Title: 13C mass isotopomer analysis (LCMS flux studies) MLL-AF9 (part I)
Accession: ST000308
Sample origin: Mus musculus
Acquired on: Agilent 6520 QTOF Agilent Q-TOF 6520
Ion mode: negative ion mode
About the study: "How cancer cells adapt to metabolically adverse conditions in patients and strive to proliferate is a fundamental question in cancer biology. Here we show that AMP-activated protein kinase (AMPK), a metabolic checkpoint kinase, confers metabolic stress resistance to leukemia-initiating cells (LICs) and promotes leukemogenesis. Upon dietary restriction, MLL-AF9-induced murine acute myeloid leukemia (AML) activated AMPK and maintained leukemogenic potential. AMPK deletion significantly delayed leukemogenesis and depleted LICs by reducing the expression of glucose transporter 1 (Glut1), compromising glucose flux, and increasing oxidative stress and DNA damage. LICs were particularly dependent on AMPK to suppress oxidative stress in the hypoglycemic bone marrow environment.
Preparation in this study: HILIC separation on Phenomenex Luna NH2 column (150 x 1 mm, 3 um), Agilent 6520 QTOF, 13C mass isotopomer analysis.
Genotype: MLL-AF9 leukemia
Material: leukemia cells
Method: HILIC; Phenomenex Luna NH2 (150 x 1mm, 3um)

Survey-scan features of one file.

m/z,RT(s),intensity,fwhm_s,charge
271.096,626,1.8e3,9,-
350.108,628,3.6e3,68,-
155.060,628,1.5e3,7,-
330.122,628,1.4e3,6,-
697.175,629,1.3e3,96,-
261.058,630,1.7e3,7,-
792.573,631,5.0e3,176,-
274.048,632,3.2e3,18,-
741.526,632,2.7e3,144,-
466.146,632,1.6e3,29,-
272.006,633,5.5e3,20,1
798.545,633,1.9e3,32,-
344.150,633,1.5e3,13,-
237.088,633,1.3e3,21,-
140.011,634,4.0e3,19,-
289.065,634,1.4e3,8,-
276.049,634,1.4e3,11,-
359.112,634,1.2e3,12,-
332.063,636,4.2e3,31,-
399.051,636,3.6e3,178,-
134.046,636,2.1e3,25,-
329.090,636,1.6e3,83,-
111.008,637,1.7e3,18,-
766.536,637,1.6e3,40,-
334.057,638,1.6e3,12,-
304.072,639,1.3e3,7,-
834.531,640,4.6e3,81,-
522.109,640,3.6e3,121,-
744.552,640,2.7e3,145,-
400.056,640,1.3e3,51,-
129.086,640,1.2e3,10,-
327.031,641,4.3e3,104,1
465.144,641,3.3e3,84,-
261.055,642,2.2e3,60,-
383.113,644,3.0e3,25,-
347.090,644,1.9e3,59,1
797.547,645,4.6e3,97,-
579.076,645,3.3e3,102,-
445.222,645,1.2e3,15,-
369.240,646,2.8e3,102,-
326.035,646,2.8e3,119,-
503.096,646,2.2e3,74,-
523.109,646,1.6e3,67,-
136.033,646,1.4e3,64,-
599.237,646,1.3e3,8,-
317.097,646,1.2e3,9,-
345.089,647,4.4e3,64,1
443.236,647,2.3e3,15,-
388.131,647,1.9e3,66,-
329.086,647,1.5e3,10,-
748.525,648,2.9e3,253,-
822.574,648,2.8e3,125,-
581.074,648,2.0e3,115,1
195.033,648,1.8e3,73,-
423.092,649,2.1e3,59,-
401.048,649,1.8e3,33,-
217.028,649,1.3e3,11,-
773.152,649,1.2e3,48,-
956.974,649,1.2e3,40,-
248.042,650,2.0e3,49,-
288.067,650,1.8e3,70,-
502.101,650,1.5e3,85,-
821.590,651,3.5e3,100,-
772.520,651,1.8e3,7,1
466.138,651,1.6e3,15,-
766.546,651,1.3e3,10,-
256.089,652,2.4e3,17,-
368.245,652,2.2e3,70,-
211.169,653,1.8e3,25,-
205.080,653,1.7e3,16,-
724.517,653,1.6e3,113,-
267.096,653,1.4e3,15,-
177.033,653,1.2e3,40,-
276.047,654,1.8e3,26,-
289.063,654,1.5e3,12,-
304.063,654,1.4e3,17,-
331.107,655,2.5e3,53,-
406.157,655,1.8e3,61,-
215.036,655,1.8e3,22,-
723.515,656,4.9e3,246,-
330.079,656,1.7e3,29,-
847.626,656,1.5e3,22,-
330.124,656,1.4e3,25,-
316.062,656,1.2e3,37,-
263.072,658,1.6e3,13,-
823.565,658,1.2e3,42,-
853.509,659,1.6e3,131,-
259.920,659,1.4e3,23,-
671.464,659,1.3e3,25,-
249.975,659,1.2e3,127,-
307.116,660,1.5e3,12,-
217.030,660,1.5e3,19,-
290.073,660,1.2e3,11,-
274.052,661,3.4e3,69,-
804.561,661,1.5e3,15,-
245.041,661,1.3e3,5,-
215.033,662,1.9e3,26,-
193.051,662,1.3e3,9,-
121.031,662,1.2e3,14,-
222.043,663,1.2e3,20,-
